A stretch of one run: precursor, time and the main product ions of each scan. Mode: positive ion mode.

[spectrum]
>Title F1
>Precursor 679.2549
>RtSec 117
337.107 (54%), 338.109 (13%), 365.137 (100%), 366.141 (24%), 367.144 (4%)

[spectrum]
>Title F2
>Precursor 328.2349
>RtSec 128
87.045 (5%), 89.061 (11%), 103.040 (25%), 105.034 (31%), 133.086 (7%), 149.061 (100%), 203.058 (4%), 219.056 (3%),
283.173 (6%)

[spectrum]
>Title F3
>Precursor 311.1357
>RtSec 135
87.045 (4%), 89.060 (3%), 103.039 (32%), 105.035 (45%), 149.061 (100%)

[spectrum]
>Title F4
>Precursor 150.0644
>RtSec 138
77.039 (18%), 95.050 (29%), 105.035 (100%), 106.041 (6%)

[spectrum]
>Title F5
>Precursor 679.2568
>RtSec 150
175.120 (5%), 337.106 (61%), 338.110 (11%), 365.138 (100%), 366.141 (24%)

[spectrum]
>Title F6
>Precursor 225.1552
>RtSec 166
95.062 (10%), 96.069 (16%), 105.034 (4%), 109.076 (11%), 165.141 (4%), 179.155 (32%), 180.159 (4%), 207.151 (100%),
208.154 (12%)

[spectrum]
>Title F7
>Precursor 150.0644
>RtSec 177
77.040 (18%), 95.050 (25%), 105.035 (100%), 106.040 (4%)

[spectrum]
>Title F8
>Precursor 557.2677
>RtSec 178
175.120 (100%), 284.204 (6%), 337.107 (6%), 382.172 (10%), 441.291 (10%), 459.299 (36%), 460.300 (8%), 477.308 (12%),
539.253 (12%), 557.265 (43%)

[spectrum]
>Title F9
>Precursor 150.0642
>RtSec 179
77.040 (23%), 95.051 (37%), 96.052 (3%), 105.035 (100%), 105.071 (3%), 106.041 (13%), 124.990 (3%), 143.003 (7%)

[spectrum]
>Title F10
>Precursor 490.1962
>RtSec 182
103.040 (45%), 147.119 (17%), 157.103 (21%), 159.119 (26%), 199.149 (28%), 253.197 (100%), 254.201 (27%), 271.208 (59%),
429.175 (17%), 487.178 (46%)

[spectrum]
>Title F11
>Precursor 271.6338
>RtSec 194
91.055 (29%), 145.019 (29%), 161.066 (50%), 163.029 (80%), 181.039 (62%), 183.080 (33%), 207.056 (100%), 233.071 (57%),
249.118 (39%), 251.082 (92%)

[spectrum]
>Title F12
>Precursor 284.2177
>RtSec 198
70.066 (100%), 71.070 (5%), 109.067 (5%), 112.087 (28%), 131.086 (5%), 145.076 (8%), 181.049 (12%), 191.077 (5%),
195.094 (9%), 265.142 (5%)

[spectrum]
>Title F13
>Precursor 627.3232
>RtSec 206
285.134 (3%), 365.138 (7%), 459.138 (1%), 504.243 (3%), 542.015 (2%), 569.316 (5%), 611.247 (1%), 624.038 (19%),
625.041 (3%), 627.324 (100%)

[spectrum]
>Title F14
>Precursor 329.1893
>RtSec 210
89.062 (6%), 105.035 (28%), 105.071 (4%), 123.080 (4%), 137.097 (4%), 149.061 (100%), 150.065 (6%), 157.102 (4%),
191.105 (4%), 209.118 (7%)

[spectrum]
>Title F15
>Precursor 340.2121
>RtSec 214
73.031 (12%), 89.060 (21%), 102.069 (12%), 105.034 (100%), 114.037 (12%), 124.082 (10%), 160.044 (12%), 163.077 (87%),
181.051 (11%), 338.112 (11%)

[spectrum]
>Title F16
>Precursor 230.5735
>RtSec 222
77.039 (7%), 95.051 (11%), 105.035 (100%), 106.038 (10%), 149.061 (58%), 150.065 (9%), 160.993 (13%), 179.003 (27%),
197.014 (47%), 215.024 (63%)

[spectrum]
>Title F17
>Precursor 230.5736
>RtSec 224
77.040 (8%), 95.050 (13%), 105.035 (100%), 106.038 (10%), 149.061 (52%), 160.992 (11%), 179.003 (31%), 197.014 (50%),
215.024 (74%), 216.027 (6%)

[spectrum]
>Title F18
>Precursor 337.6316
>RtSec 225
105.034 (59%), 106.066 (67%), 114.038 (58%), 128.054 (26%), 160.044 (100%), 197.013 (31%), 201.067 (27%), 215.024 (48%),
230.072 (50%), 285.066 (27%)

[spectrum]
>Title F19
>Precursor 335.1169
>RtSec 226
105.035 (44%), 106.066 (69%), 114.038 (70%), 128.054 (22%), 149.061 (34%), 160.044 (100%), 174.058 (23%), 201.067 (22%),
215.024 (23%), 230.072 (23%)

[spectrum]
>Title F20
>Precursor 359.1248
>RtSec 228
87.027 (13%), 105.034 (27%), 106.065 (58%), 114.038 (46%), 147.092 (13%), 160.044 (100%), 163.078 (40%), 174.059 (16%),
201.067 (18%), 259.073 (14%)

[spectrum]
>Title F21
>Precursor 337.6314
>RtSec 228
87.027 (21%), 106.066 (75%), 114.038 (59%), 128.054 (28%), 147.092 (15%), 160.044 (100%), 173.072 (13%), 174.059 (26%),
175.088 (17%), 201.068 (26%)

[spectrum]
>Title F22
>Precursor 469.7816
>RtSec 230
89.060 (79%), 124.082 (27%), 131.086 (28%), 133.088 (100%), 159.119 (27%), 177.114 (44%), 353.250 (80%), 354.254 (30%),
355.265 (52%), 371.260 (37%)

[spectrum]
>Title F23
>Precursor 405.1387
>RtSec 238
106.066 (42%), 114.038 (46%), 160.044 (100%), 173.072 (15%), 201.068 (16%), 219.036 (24%), 234.059 (30%), 264.072 (17%),
278.051 (25%), 310.077 (67%)

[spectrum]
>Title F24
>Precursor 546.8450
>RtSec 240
89.060 (36%), 102.068 (8%), 124.083 (7%), 133.087 (59%), 144.078 (7%), 177.114 (26%), 233.080 (12%), 337.107 (100%),
338.111 (16%), 545.288 (10%)

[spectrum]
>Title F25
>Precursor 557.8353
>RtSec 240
89.061 (61%), 102.069 (7%), 124.083 (9%), 126.023 (8%), 133.087 (100%), 144.079 (30%), 155.100 (13%), 166.093 (24%),
177.114 (56%), 221.139 (18%)

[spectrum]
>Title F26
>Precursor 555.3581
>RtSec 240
89.060 (88%), 103.041 (18%), 124.083 (17%), 133.087 (100%), 144.078 (37%), 148.006 (28%), 155.102 (19%), 166.092 (31%),
177.114 (82%), 221.141 (21%)

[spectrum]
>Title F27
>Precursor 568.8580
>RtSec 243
89.061 (8%), 133.087 (10%), 138.055 (8%), 159.118 (6%), 186.078 (5%), 201.067 (6%), 204.088 (7%), 253.196 (17%),
487.171 (7%), 567.337 (100%)

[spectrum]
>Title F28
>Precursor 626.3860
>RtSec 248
89.061 (6%), 102.069 (3%), 133.087 (11%), 204.089 (4%), 445.300 (4%), 541.013 (8%), 559.024 (3%), 622.037 (4%),
623.038 (100%), 624.039 (26%)

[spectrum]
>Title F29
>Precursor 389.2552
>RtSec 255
109.102 (7%), 123.080 (6%), 131.087 (7%), 160.043 (8%), 163.114 (5%), 173.071 (5%), 235.094 (5%), 272.109 (5%),
387.239 (44%), 389.254 (100%)

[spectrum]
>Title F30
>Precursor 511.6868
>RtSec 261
106.066 (40%), 114.038 (30%), 160.044 (100%), 174.060 (21%), 201.069 (23%), 259.075 (15%), 324.141 (28%), 333.092 (32%),
335.239 (19%), 355.267 (15%)

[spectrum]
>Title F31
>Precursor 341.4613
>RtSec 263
105.034 (100%), 106.037 (12%), 106.066 (31%), 114.038 (40%), 128.054 (9%), 160.044 (64%), 163.077 (82%), 164.082 (8%),
167.071 (17%), 173.073 (10%)

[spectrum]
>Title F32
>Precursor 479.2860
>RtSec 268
105.035 (16%), 133.102 (9%), 145.102 (10%), 163.076 (100%), 164.079 (8%), 239.130 (11%), 382.349 (33%), 383.351 (10%),
400.358 (15%), 479.283 (16%)

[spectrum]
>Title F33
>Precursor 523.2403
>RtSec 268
133.102 (4%), 147.119 (4%), 255.211 (9%), 425.272 (100%), 426.274 (30%), 427.278 (8%), 443.283 (32%), 444.285 (9%),
521.306 (7%), 523.239 (32%)

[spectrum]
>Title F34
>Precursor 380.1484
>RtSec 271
105.034 (21%), 106.066 (38%), 114.038 (41%), 160.044 (100%), 197.014 (17%), 201.068 (33%), 215.023 (17%), 258.104 (34%),
259.072 (20%), 333.094 (21%)

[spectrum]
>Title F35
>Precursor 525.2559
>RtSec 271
133.101 (10%), 135.120 (9%), 145.104 (13%), 147.118 (10%), 159.121 (9%), 255.212 (36%), 425.271 (100%), 426.275 (25%),
443.282 (18%), 523.238 (29%)

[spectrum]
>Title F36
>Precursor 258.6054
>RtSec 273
95.050 (4%), 105.035 (100%), 106.037 (9%), 160.993 (11%), 163.076 (38%), 164.080 (5%), 179.003 (21%), 197.014 (41%),
215.024 (53%), 216.028 (5%)

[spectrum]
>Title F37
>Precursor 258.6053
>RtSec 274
95.050 (5%), 105.035 (100%), 106.038 (8%), 160.992 (6%), 163.077 (37%), 164.081 (5%), 179.003 (14%), 197.013 (26%),
215.024 (36%), 216.027 (4%)

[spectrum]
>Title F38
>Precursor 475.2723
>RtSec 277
105.035 (18%), 117.092 (9%), 163.077 (100%), 164.080 (8%), 239.130 (34%), 240.133 (4%), 281.229 (4%), 299.239 (5%)

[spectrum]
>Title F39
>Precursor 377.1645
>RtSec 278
105.035 (24%), 179.004 (23%), 197.014 (43%), 197.085 (19%), 206.090 (10%), 209.070 (13%), 215.024 (68%), 258.104 (100%),
295.087 (48%), 313.098 (28%)

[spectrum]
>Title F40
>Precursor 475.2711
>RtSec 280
105.035 (20%), 117.092 (9%), 163.076 (100%), 164.080 (7%), 239.130 (33%), 240.133 (3%), 261.111 (9%), 262.114 (5%),
281.226 (5%), 299.241 (5%)

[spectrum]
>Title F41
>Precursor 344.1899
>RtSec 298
93.070 (7%), 105.034 (92%), 106.038 (9%), 149.059 (10%), 163.076 (100%), 164.080 (12%), 179.069 (10%), 223.169 (9%),
240.193 (16%), 344.190 (11%)

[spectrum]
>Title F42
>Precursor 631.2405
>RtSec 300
241.098 (9%), 253.133 (6%), 255.113 (6%), 269.092 (8%), 345.145 (100%), 346.149 (22%), 381.317 (6%), 399.328 (7%),
567.234 (12%), 585.242 (8%)

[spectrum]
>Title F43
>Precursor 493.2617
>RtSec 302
107.086 (27%), 133.101 (48%), 145.101 (29%), 157.102 (42%), 159.117 (45%), 211.148 (37%), 227.180 (31%), 239.180 (27%),
253.195 (41%), 395.296 (100%)

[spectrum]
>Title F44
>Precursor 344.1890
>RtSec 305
95.085 (8%), 105.033 (100%), 106.037 (12%), 121.103 (9%), 155.143 (9%), 163.076 (95%), 164.078 (15%), 222.184 (28%),
239.145 (65%), 240.151 (10%)

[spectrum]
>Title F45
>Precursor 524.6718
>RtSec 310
106.065 (26%), 114.037 (23%), 160.043 (100%), 161.046 (11%), 173.070 (10%), 201.067 (19%), 213.066 (8%), 259.071 (20%),
333.090 (42%), 334.091 (8%)

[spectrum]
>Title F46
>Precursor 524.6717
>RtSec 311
106.065 (37%), 114.037 (22%), 160.043 (100%), 173.071 (10%), 191.081 (9%), 201.066 (15%), 213.065 (10%), 259.071 (19%),
333.090 (41%), 334.093 (11%)

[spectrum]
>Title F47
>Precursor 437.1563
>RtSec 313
106.065 (34%), 114.037 (35%), 147.092 (15%), 160.043 (100%), 173.072 (13%), 175.087 (16%), 201.065 (17%), 259.069 (25%),
333.090 (27%), 435.270 (78%)

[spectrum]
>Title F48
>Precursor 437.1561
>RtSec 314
106.065 (44%), 114.037 (27%), 160.043 (100%), 173.070 (15%), 175.084 (17%), 201.066 (17%), 219.174 (31%), 259.071 (20%),
333.090 (21%), 435.271 (85%)

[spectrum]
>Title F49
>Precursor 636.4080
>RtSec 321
126.055 (60%), 127.056 (4%), 138.055 (27%), 144.065 (7%), 159.116 (4%), 168.065 (14%), 186.076 (17%), 204.086 (100%),
205.090 (8%), 397.308 (12%)

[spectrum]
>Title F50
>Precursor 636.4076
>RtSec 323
84.044 (4%), 126.055 (48%), 138.055 (30%), 144.065 (11%), 168.065 (17%), 186.075 (21%), 204.086 (100%), 205.089 (7%),
222.097 (5%), 399.323 (7%)

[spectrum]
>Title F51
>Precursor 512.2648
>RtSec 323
85.029 (16%), 95.086 (7%), 133.101 (12%), 147.117 (12%), 161.134 (7%), 267.155 (8%), 269.135 (100%), 270.138 (15%),
394.293 (11%), 512.267 (42%)

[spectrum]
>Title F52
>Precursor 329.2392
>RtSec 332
84.044 (13%), 95.085 (6%), 105.034 (29%), 129.066 (9%), 130.049 (40%), 147.075 (12%), 149.059 (100%), 150.062 (6%),
200.200 (5%), 265.214 (9%)

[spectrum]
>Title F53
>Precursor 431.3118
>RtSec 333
119.085 (5%), 121.102 (5%), 133.064 (100%), 134.067 (13%), 145.101 (8%), 151.074 (5%), 213.163 (6%), 413.303 (27%),
414.303 (7%), 429.280 (21%)

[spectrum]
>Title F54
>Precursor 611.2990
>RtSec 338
211.093 (6%), 217.063 (3%), 227.127 (5%), 333.092 (3%), 423.195 (19%), 424.198 (4%), 437.210 (9%), 438.214 (3%),
609.318 (3%), 611.299 (100%)

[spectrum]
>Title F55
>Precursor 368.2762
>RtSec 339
81.069 (10%), 85.028 (100%), 95.085 (9%), 109.101 (7%), 123.116 (6%), 133.099 (9%), 144.101 (19%), 163.148 (8%),
189.164 (10%), 368.277 (62%)

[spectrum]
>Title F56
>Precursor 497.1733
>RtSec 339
133.098 (1%), 149.060 (2%), 157.083 (1%), 233.076 (17%), 234.080 (2%), 261.106 (5%), 305.097 (2%), 381.090 (20%),
382.096 (5%), 497.174 (100%)

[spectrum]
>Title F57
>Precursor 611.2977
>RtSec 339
201.063 (5%), 211.093 (6%), 217.061 (8%), 227.127 (5%), 304.106 (13%), 333.091 (10%), 423.196 (14%), 437.214 (8%),
609.315 (5%), 611.299 (100%)

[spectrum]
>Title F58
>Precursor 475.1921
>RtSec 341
105.033 (17%), 149.018 (4%), 149.059 (100%), 150.062 (10%), 163.075 (14%), 193.082 (8%), 257.096 (5%), 361.121 (5%),
429.332 (8%), 473.297 (5%)

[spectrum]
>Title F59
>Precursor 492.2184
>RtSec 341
105.033 (17%), 149.021 (5%), 149.059 (100%), 150.062 (8%), 163.074 (10%), 193.083 (6%), 233.076 (18%), 277.066 (5%),
381.091 (25%)

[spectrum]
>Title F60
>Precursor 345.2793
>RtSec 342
85.028 (100%), 86.031 (7%), 105.033 (46%), 144.101 (15%), 149.058 (6%), 163.074 (39%), 164.077 (5%), 183.172 (7%),
285.203 (16%), 345.280 (12%)

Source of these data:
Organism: Homo sapiens
Acquired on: maXis
Preparation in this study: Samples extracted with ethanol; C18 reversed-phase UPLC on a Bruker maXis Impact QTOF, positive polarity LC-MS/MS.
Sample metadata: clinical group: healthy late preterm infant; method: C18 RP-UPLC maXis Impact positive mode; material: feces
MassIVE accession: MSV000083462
